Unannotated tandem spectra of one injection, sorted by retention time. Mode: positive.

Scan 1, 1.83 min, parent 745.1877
Vs (above 70% of base peak): 231.0111,377.0912,391.0997
S (30-70%): 169.0260,177.0546
M (10-30%): 147.0443,163.0411,178.0525,196.0633,197.0448,199.0394,208.0633,215.0524,377.0499,378.0956,392.1040
W (below 10%): 145.0300,170.0311,373.0946,378.0536,380.1012,393.0519

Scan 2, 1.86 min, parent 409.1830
Vs (above 70% of base peak): 203.0526,248.0527
S (30-70%): 185.0423,229.1200
M (10-30%): 145.0303,147.0462,177.0544,231.1030,247.0622,266.9868
W (below 10%): 163.0410,201.0387,204.0586,218.9763,230.1262,231.1374,246.0511,247.1342,248.0299

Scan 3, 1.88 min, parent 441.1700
Vs (above 70% of base peak): 423.1625
S (30-70%): 441.1766
M (10-30%): 270.0327,294.0289,312.0392,336.0446,396.0587,424.1649
W (below 10%): 87.0447,147.0454,163.0404,203.0554,224.0938,242.1059,252.0207,261.1149,263.2513,310.3465,350.0275,357.1849,422.1553

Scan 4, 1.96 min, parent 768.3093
Vs (above 70% of base peak): 380.0947,411.1997
M (10-30%): 381.0985,410.1058,411.1224,412.2033
W (below 10%): 102.0928,178.0517,185.0450,218.0424,248.0571,381.0532,382.1077,410.1918,411.0303,412.0379,412.1209,413.2119,425.1866

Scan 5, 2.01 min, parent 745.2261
Vs (above 70% of base peak): 178.0498
S (30-70%): 196.0603,208.0603
M (10-30%): 226.0707
W (below 10%): 85.0654,95.0858,125.0960,149.0963,150.0550,179.0533,180.0659,191.1432,193.0369,197.0632,207.1377,208.1410,209.0639,209.1537,227.0743,227.1281,380.0955

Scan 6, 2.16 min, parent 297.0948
Vs (above 70% of base peak): 297.0942
M (10-30%): 267.1129,270.0334,279.0883
W (below 10%): 81.0710,84.9606,87.0457,89.0610,103.0768,121.1024,133.0870,135.0449,147.0455,149.0788,163.0410,178.0515,183.1477,245.1215,252.0197,252.1643,253.1664,288.0399

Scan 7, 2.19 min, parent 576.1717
Vs (above 70% of base peak): 314.0655
S (30-70%): 368.0759
M (10-30%): 86.0606,299.0546,315.0706,327.0499,329.0648,430.1130
W (below 10%): 85.0298,287.0600,300.0588,311.0550,314.0152,328.0587,330.0748,345.0606,353.0646,369.0870,394.0988,395.0849,413.0864,431.1158

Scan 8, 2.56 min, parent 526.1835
Vs (above 70% of base peak): 293.0918,369.1082
S (30-70%): 265.0970,311.1018,337.0815,355.0924
M (10-30%): 263.0861,264.0930,266.1014,281.0980,291.0817,294.0775,294.1049,309.0873,319.0761,323.1020,338.0885,339.0974,370.1136,387.1257,476.1458
W (below 10%): 295.1129

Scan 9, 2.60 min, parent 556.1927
Vs (above 70% of base peak): 399.1182
M (10-30%): 295.1075,367.0917,400.1215
W (below 10%): 85.0299,145.0515,279.0770,280.0875,293.0967,294.1020,296.1160,303.0554,311.1066,321.0919,323.1080,325.1235,339.0973,353.1135,368.0983,369.1142,399.0451,401.1330

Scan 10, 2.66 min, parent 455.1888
Vs (above 70% of base peak): 455.1867
W (below 10%): 85.0296,86.9987,87.0453,127.0399,172.0983,173.0136,191.0251,201.0398,204.2200,239.0918,251.0995,259.1589,271.0462,291.1263,307.3754,311.1201,325.0350,371.1430,385.1903

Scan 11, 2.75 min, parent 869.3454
Vs (above 70% of base peak): 333.1441
M (10-30%): 166.0887,204.0659,334.1473,351.0971,353.1143,371.1226,383.1305,472.1500,510.1976,657.2592,680.2468,713.2899,730.2803
W (below 10%): 136.0773,138.0932,351.1612,492.1844,518.2015,536.2132,550.2298,658.2689

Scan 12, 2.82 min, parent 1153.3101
Vs (above 70% of base peak): 413.0867,431.0970
S (30-70%): 299.0548,395.0761
M (10-30%): 85.0290,329.0650,339.0923,367.0810,369.0603,396.0794,414.0897,432.1004
W (below 10%): 129.0551,287.0548,300.0582,311.0553,323.0545,325.0764,327.0491,351.0488,353.0654,385.0919

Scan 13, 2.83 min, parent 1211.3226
Vs (above 70% of base peak): 617.1471
M (10-30%): 453.0791,618.1505
W (below 10%): 321.0428,333.0427,349.0373,351.0533,381.0602,403.0410,435.0677,436.0798,454.0805,471.0974,599.1341,600.1503,617.0490,619.1629

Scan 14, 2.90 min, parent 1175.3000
Vs (above 70% of base peak): 599.1368
S (30-70%): 453.0795
M (10-30%): 299.0551,329.0659,333.0366,351.0477,353.0716,413.0865,414.0905,431.0963,433.1108,434.1158,435.0768,600.1394,601.1506
W (below 10%): 349.0316,354.0702,395.0772,397.0897,398.0943,432.1023,437.0838

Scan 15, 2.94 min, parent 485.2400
Vs (above 70% of base peak): 485.2367
M (10-30%): 441.2455
W (below 10%): 123.1185,127.0401,227.0535,245.0667,271.0427,289.0587,381.2310,399.2321,400.2421,403.0376,423.2400,441.1908,442.2491

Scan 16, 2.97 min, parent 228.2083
Vs (above 70% of base peak): 86.0614,156.1406,183.1516
S (30-70%): 95.0506,109.1024,170.0823,175.1134,193.1239,211.1340
M (10-30%): 81.0346,81.0712,83.0867,93.0713,95.0869,107.0867,123.1179,163.9405,181.9518

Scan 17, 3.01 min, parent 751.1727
Vs (above 70% of base peak): 299.0548,413.0867
S (30-70%): 395.0756,587.1033,605.1127
M (10-30%): 85.0290,287.0556,300.0587,329.0662,367.0815,396.0798,414.0908,431.0982,588.1048,606.1190
W (below 10%): 83.0503,129.0564,311.0614,325.0748,339.0917,353.0715,385.0983

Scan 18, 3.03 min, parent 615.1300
Vs (above 70% of base peak): 379.0421,525.0999
S (30-70%): 381.0652,526.1027
M (10-30%): 85.0292,351.0533,363.0532,380.0523,453.0863
W (below 10%): 169.0481,222.8444,237.0781,285.3469,333.0447,339.0548,341.0694,361.0399,382.0677,469.0780,497.1132,527.1190,571.1167

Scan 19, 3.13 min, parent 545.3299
Vs (above 70% of base peak): 545.3294
W (below 10%): 207.0681,295.0650,307.0596,321.0787,325.0703,337.0776,339.0564,349.0706,361.0768,363.0933,373.0743,379.0821,391.0807,409.0921,421.0978,427.1099,463.1109,475.1093,481.1119,493.1128,511.1230

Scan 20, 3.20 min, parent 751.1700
Vs (above 70% of base peak): 299.0545,413.0870
S (30-70%): 329.0652,605.1131
M (10-30%): 85.0298,287.0599,300.0635,395.0836,414.0902,569.1042,587.1155,606.1273
W (below 10%): 299.0246,323.0590,330.0757,339.0916,341.0706,367.0842,368.0886,569.3256,570.1024,676.7665

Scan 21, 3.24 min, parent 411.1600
Vs (above 70% of base peak): 411.1619
S (30-70%): 393.1516
M (10-30%): 299.0547,395.0763
W (below 10%): 81.0711,85.0297,117.0925,159.1190,173.0975,175.1348,313.0742,323.0600,325.0771,327.0552,329.0663,339.0539,339.0916,353.0718,365.1606,367.0803,394.1547,395.1615

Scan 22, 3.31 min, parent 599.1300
Vs (above 70% of base peak): 599.1366
S (30-70%): 435.0764,453.0779
M (10-30%): 85.0298,333.0425,351.0518,454.0895
W (below 10%): 107.0503,118.8855,129.0557,162.0289,239.2294,299.0601,334.0456,413.0950,437.0914,497.1136,538.7366

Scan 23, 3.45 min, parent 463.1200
Vs (above 70% of base peak): 313.0703,395.0760
S (30-70%): 323.0544
M (10-30%): 282.1790,303.0503,314.0734,369.0670,396.0792,409.0923,413.0860
W (below 10%): 127.0403,133.0662,149.0606,281.1789,283.1828,315.0533,324.0630,339.0547,340.0593,351.0570,367.0833,410.1044

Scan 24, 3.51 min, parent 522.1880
Vs (above 70% of base peak): 399.1184
S (30-70%): 400.1219
M (10-30%): 295.1070,339.0974,367.0926
W (below 10%): 81.0705,127.0404,267.1147,279.0809,280.0874,293.0978,311.1054,321.0928,323.1081,325.0861,325.1238,349.0859,353.1143,368.0970,369.1144,399.0708,401.1320

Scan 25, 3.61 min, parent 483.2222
Vs (above 70% of base peak): 345.0787,347.0946,483.2203
M (10-30%): 283.0833,285.0985,287.0742,346.0822,348.0975
W (below 10%): 81.0709,85.0298,95.0869,102.0928,123.1175,202.1100,203.0541,229.1458,285.0642,329.1801,397.7735,398.9260,402.3041,439.2380

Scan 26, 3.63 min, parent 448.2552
Vs (above 70% of base peak): 287.0548
S (30-70%): 155.0703,433.2067
M (10-30%): 81.0705,104.9939,111.0455,149.0617,173.0835,288.0629,299.0595,321.1728,322.1770,395.0841
W (below 10%): 85.0297,123.1179,137.1337,217.1100,329.0692,353.0715,361.1630,389.1843,413.0940

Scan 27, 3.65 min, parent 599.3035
Vs (above 70% of base peak): 599.3034
W (below 10%): 81.0712,85.0299,123.1182,127.0403,129.0561,178.0546,190.9365,233.9972,259.0837,299.0599,329.0705,395.0808,413.0939,435.0699,437.2567,453.0869,469.2155,501.2305,502.2383,515.2102,516.2224

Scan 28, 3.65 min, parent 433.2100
Vs (above 70% of base peak): 155.0703
S (30-70%): 433.2068
M (10-30%): 111.0456,173.0812,217.1069
W (below 10%): 81.0712,83.0498,107.0869,123.1184,127.0770,129.0563,156.0736,174.0858,193.1241,199.0399,202.1092,333.1393,349.1328,353.1653,381.1606,389.1823,390.1896

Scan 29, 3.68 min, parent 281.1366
Vs (above 70% of base peak): 281.1361
M (10-30%): 101.0611,186.1152
W (below 10%): 81.0710,83.0871,87.0452,87.9788,93.0711,95.0868,97.1025,105.0710,107.0867,119.0867,123.1184,137.0978,172.0987,192.1403,200.1312,219.0788,261.0029,264.8155

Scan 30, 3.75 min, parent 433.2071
Vs (above 70% of base peak): 155.0703
S (30-70%): 433.2070
M (10-30%): 111.0456,173.0811,217.1068
W (below 10%): 81.0711,83.0505,85.0296,97.0298,101.0609,107.0868,123.1170,127.0405,127.0770,129.0557,145.0509,151.1134,156.0737,193.1252,261.1375,345.1577,389.1795

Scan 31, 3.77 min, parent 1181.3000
Vs (above 70% of base peak): 299.0551
S (30-70%): 329.0654,395.0755,413.0865
M (10-30%): 85.0300,287.0594,300.0636,315.0554,323.0609,327.0501,339.0551,341.0724,367.0811,396.0861,431.0997,499.1335
W (below 10%): 157.0511,311.0610,325.0765,353.0702,414.0960,843.1921

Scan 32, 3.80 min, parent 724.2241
Vs (above 70% of base peak): 234.1124
S (30-70%): 299.0550,413.0868
M (10-30%): 120.0810,176.1069,188.1071,222.1125,235.1196,315.0493,327.0494,329.0650,395.0764,414.0916,462.1186,516.1279
W (below 10%): 91.0556,166.0885,300.0591,313.0394,339.0925,357.0598,517.1440

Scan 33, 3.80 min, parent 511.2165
Vs (above 70% of base peak): 511.2143
S (30-70%): 465.2093
M (10-30%): 466.2107,467.2249
W (below 10%): 79.0555,81.0711,85.0298,91.0558,93.0713,95.0865,97.0293,103.0399,105.0709,121.1023,127.0400,145.0513,147.1185,165.1291,171.1188,281.1784,349.2427,423.2418

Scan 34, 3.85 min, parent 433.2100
Vs (above 70% of base peak): 155.0703
S (30-70%): 433.2058
M (10-30%): 111.0457,173.0810,217.1073,331.0812
W (below 10%): 81.0710,83.0498,83.0866,85.0296,97.0296,101.0611,105.0192,107.0871,123.1176,127.0407,127.0770,129.0564,156.0758,174.0856,255.1624,389.1798

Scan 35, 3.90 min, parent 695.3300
Vs (above 70% of base peak): 695.3240
S (30-70%): 469.2041
M (10-30%): 467.1880
W (below 10%): 81.0345,81.0711,85.0298,93.0709,97.0298,119.0866,127.0401,133.1024,163.1141,193.1243,198.9282,207.0662,211.1349,227.1323,243.0873,249.1133,251.1282,468.2010,470.2157

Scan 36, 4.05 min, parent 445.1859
Vs (above 70% of base peak): 119.0858
S (30-70%): 133.0649
M (10-30%): 120.0892,149.0598,395.0768
W (below 10%): 81.0348,83.0504,85.0299,91.0556,107.0871,111.0457,123.0820,129.0564,131.0505,135.0822,147.0671,165.0569,279.1258,313.0739,323.0595,337.0748,396.0864

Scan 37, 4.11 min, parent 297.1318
Vs (above 70% of base peak): 297.1310
S (30-70%): 133.0649
W (below 10%): 81.0714,83.0504,87.0453,89.0609,95.0867,97.1022,105.0715,107.0868,113.0606,123.0819,123.1181,134.0695,143.0957,157.1585,159.0826,202.1101,225.1131,232.9315,250.9410,251.1296

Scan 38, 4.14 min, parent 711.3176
Vs (above 70% of base peak): 711.3206
M (10-30%): 185.0435,301.0941,385.1880,429.1795,467.1983
W (below 10%): 93.0709,97.0818,151.0762,201.0388,243.0865,259.2087,315.1096,373.1116,383.1785,455.2024,473.9201,497.2095,551.2927,581.3091,582.3036,609.2996

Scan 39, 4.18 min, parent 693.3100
Vs (above 70% of base peak): 693.3088
S (30-70%): 467.1894
W (below 10%): 79.0558,81.0712,85.0295,91.0557,93.0711,95.0507,97.0299,119.0860,133.1026,147.1183,163.1130,202.7747,233.2284,249.1125,283.1564,350.2473,365.4030,468.1989,469.2087,686.3183

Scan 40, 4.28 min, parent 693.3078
Vs (above 70% of base peak): 693.3086
S (30-70%): 467.1884
W (below 10%): 79.0553,81.0347,85.0297,91.0556,95.0867,97.0295,123.0819,135.1181,145.1028,163.1135,209.1185,243.0867,249.1125,269.1789,283.1303,283.1594,468.1927,469.1984,479.3044,551.2853

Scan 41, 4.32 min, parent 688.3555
Vs (above 70% of base peak): 283.1538
S (30-70%): 491.2637
M (10-30%): 145.1015,163.1117,284.1579,492.2653
W (below 10%): 79.0555,81.0348,81.0712,93.0712,105.0714,107.0506,107.0871,119.0871,135.1184,153.1293,173.0982,181.1250,191.1092,209.1206,227.1301,553.3085

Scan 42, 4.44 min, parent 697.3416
Vs (above 70% of base peak): 567.3143,651.3344
S (30-70%): 568.3179,652.3370,697.3382
M (10-30%): 85.0294,373.1176
W (below 10%): 91.0552,185.0442,243.0877,301.0934,315.1116,385.1884,453.2130,463.2650,466.1270,469.2133,569.3314

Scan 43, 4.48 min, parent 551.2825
Vs (above 70% of base peak): 551.2823
W (below 10%): 153.8732,184.0757,192.1240,199.0520,203.0552,215.1302,262.7316,262.7621,313.3018,389.2366,390.2388

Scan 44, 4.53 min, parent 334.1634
Vs (above 70% of base peak): 290.1723
M (10-30%): 262.1420,291.1757
W (below 10%): 81.0709,81.9780,83.0509,87.0450,107.0874,121.1019,123.1179,149.8409,197.0330,202.1100,290.1436

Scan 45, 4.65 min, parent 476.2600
Vs (above 70% of base peak): 133.0649
S (30-70%): 297.1332
M (10-30%): 134.0682
W (below 10%): 79.0556,81.0348,81.0705,83.0506,85.0297,93.0704,95.0866,105.0715,107.0858,111.0456,119.0871,129.0548,147.0665,149.1341,151.0753,163.1133,279.1227,280.1302,298.1367

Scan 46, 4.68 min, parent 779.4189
Vs (above 70% of base peak): 779.4182
M (10-30%): 184.0735,469.2056,551.2842
W (below 10%): 81.0709,85.0297,86.0977,91.0400,93.0709,97.0294,105.0714,127.9995,210.1594,243.0864,267.0979,301.2029,333.2085,335.2076,420.9254,470.2164,552.2928,715.5276

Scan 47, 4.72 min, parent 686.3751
Vs (above 70% of base peak): 489.2846
S (30-70%): 281.1746,283.1541,490.2878
M (10-30%): 79.0556,81.0712,91.0555,93.0704,105.0715,145.1030,147.1188,163.1140,171.1197,207.1389
W (below 10%): 95.0505,95.0867,107.0502,107.0870,129.0715,161.1340,189.1300,284.1599

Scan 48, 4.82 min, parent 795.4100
Vs (above 70% of base peak): 795.4125
M (10-30%): 301.0953,469.2115,541.2351,667.3453,709.3549
W (below 10%): 81.0709,94.8629,97.0302,145.1037,184.0754,200.0844,243.0884,263.7123,385.1894,439.2012,443.1905,481.2112,551.2920,623.3025,668.3447,777.4154

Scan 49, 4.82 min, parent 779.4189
Vs (above 70% of base peak): 184.0734,779.4195
M (10-30%): 86.0977,469.2065,551.2919
W (below 10%): 81.0345,81.0711,85.0300,91.0553,93.0709,97.0294,105.0710,107.0871,119.0873,125.0011,133.1026,185.0794,251.1284,470.2154,524.3361,552.2974,767.9398

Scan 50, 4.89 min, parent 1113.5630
Vs (above 70% of base peak): 699.3558
S (30-70%): 700.3592
M (10-30%): 537.3034
W (below 10%): 119.0865,538.3175,699.2443,701.3591

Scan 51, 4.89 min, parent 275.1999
Vs (above 70% of base peak): 172.0995
S (30-70%): 87.0456,107.0872,119.0874,133.1032,135.0824
M (10-30%): 79.0557,81.0714,91.0558,93.0715,95.0870,105.0716,109.0666,121.1031,131.0876,145.1031,147.1190,159.1193,173.1353,257.1947
W (below 10%): 109.1030,157.1033

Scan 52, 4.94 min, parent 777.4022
Vs (above 70% of base peak): 777.4025
S (30-70%): 184.0733
M (10-30%): 467.1902,469.2042
W (below 10%): 81.0347,81.0712,85.0297,91.0554,93.0710,107.0869,109.1024,133.1025,147.1184,243.0872,333.2087,437.1920,438.2023,470.2169,549.2691,550.2805,551.2849,552.2955

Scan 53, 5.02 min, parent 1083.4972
Vs (above 70% of base peak): 1083.4934
M (10-30%): 405.1447,631.2676,681.3582,909.4875
W (below 10%): 85.0295,85.1033,91.0402,97.0299,151.0410,277.1952,347.1016,377.4004,425.1475,469.2066,519.3027,682.3600

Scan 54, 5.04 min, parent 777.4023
Vs (above 70% of base peak): 184.0734,777.4027
M (10-30%): 86.0971,437.1914,469.2041,693.3450
W (below 10%): 81.0711,85.0293,89.0611,91.0554,107.0867,125.0010,133.0872,133.1026,147.1176,185.0790,193.1246,467.1955,679.3368,759.4089,760.4092,761.4067

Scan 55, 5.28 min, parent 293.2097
Vs (above 70% of base peak): 293.2090
S (30-70%): 81.0705,95.0860,275.2005
M (10-30%): 79.0549,93.0704,97.0652,105.0703,107.0858,109.0653,109.1016,119.0858,121.1013,133.1013,135.1170,145.1011,147.1168,149.0963,161.0963,179.1429,221.1170,277.2207

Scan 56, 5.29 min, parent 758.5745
Vs (above 70% of base peak): 184.0733
M (10-30%): 86.0970
W (below 10%): 79.0549,81.0705,83.0860,93.0703,95.0860,107.0859,109.1015,119.0857,121.1013,125.0000,133.1014,135.1170,145.1013,147.1170,185.0768,335.2579,465.2087,535.2870,571.4714,758.5670

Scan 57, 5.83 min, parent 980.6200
Vs (above 70% of base peak): 277.1795,589.4464
S (30-70%): 137.0597,313.2736,351.2157,590.4491
M (10-30%): 81.0706,111.0455,231.1747,249.1881,278.1880,295.1955,352.2264,621.4772
W (below 10%): 95.0866,109.1024,135.1183,175.1149,203.1819,314.2815,591.4625,622.4848

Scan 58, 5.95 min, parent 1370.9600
Vs (above 70% of base peak): 495.2657
S (30-70%): 439.2030,496.2690,551.3282,607.3910,608.3940,663.4532,664.4566
M (10-30%): 383.1405,440.2064,552.3317,665.4601
W (below 10%): 327.0774,384.1437,441.2102,497.2722,553.3350,609.3980,708.5116,709.5129,710.5200

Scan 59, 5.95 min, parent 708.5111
Vs (above 70% of base peak): 495.2657
S (30-70%): 439.2031,496.2690,551.3282,607.3909,663.4532
M (10-30%): 383.1404,440.2065,552.3318,608.3940,664.4567
W (below 10%): 327.0776,328.0811,384.1440,441.2091,497.2725,553.3353,609.3968,665.4604

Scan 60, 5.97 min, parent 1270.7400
Vs (above 70% of base peak): 607.2916
S (30-70%): 608.2945
M (10-30%): 547.2704,548.2739,609.2967
W (below 10%): 460.2326,461.2337,462.2481,495.2755,549.2770,607.1556,607.1959,608.1567

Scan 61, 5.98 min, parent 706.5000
Vs (above 70% of base peak): 495.2657,607.3908
S (30-70%): 439.2031,551.3281,663.4531
M (10-30%): 383.1404,496.2690,608.3940
W (below 10%): 327.0775,384.1434,440.2061,497.2721,552.3317,553.3344,609.3989,664.4564,665.4584

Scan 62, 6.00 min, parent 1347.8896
Vs (above 70% of base peak): 685.4354
S (30-70%): 686.4387
M (10-30%): 495.2642,496.2696,497.2734
W (below 10%): 383.1443,439.2112,440.2062,441.2164,498.2741,551.3304,552.3312,553.3344,554.3406,607.4000,608.3911,609.3973,610.4028,664.4556,665.4604,666.4661,687.4580

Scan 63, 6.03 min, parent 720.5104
Vs (above 70% of base peak): 495.2659
S (30-70%): 439.2036,551.3304,607.3931,663.4554
M (10-30%): 383.1472,504.4091
W (below 10%): 81.0710,93.0709,93.9320,109.1022,119.0867,137.0607,277.1831,406.3282

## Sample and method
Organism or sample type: Zea mays
Mass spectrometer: Q-Exactive
Method: Q-Exactive LC-MS/MS
Health: healthy
Project: 3D-Maize I
MassIVE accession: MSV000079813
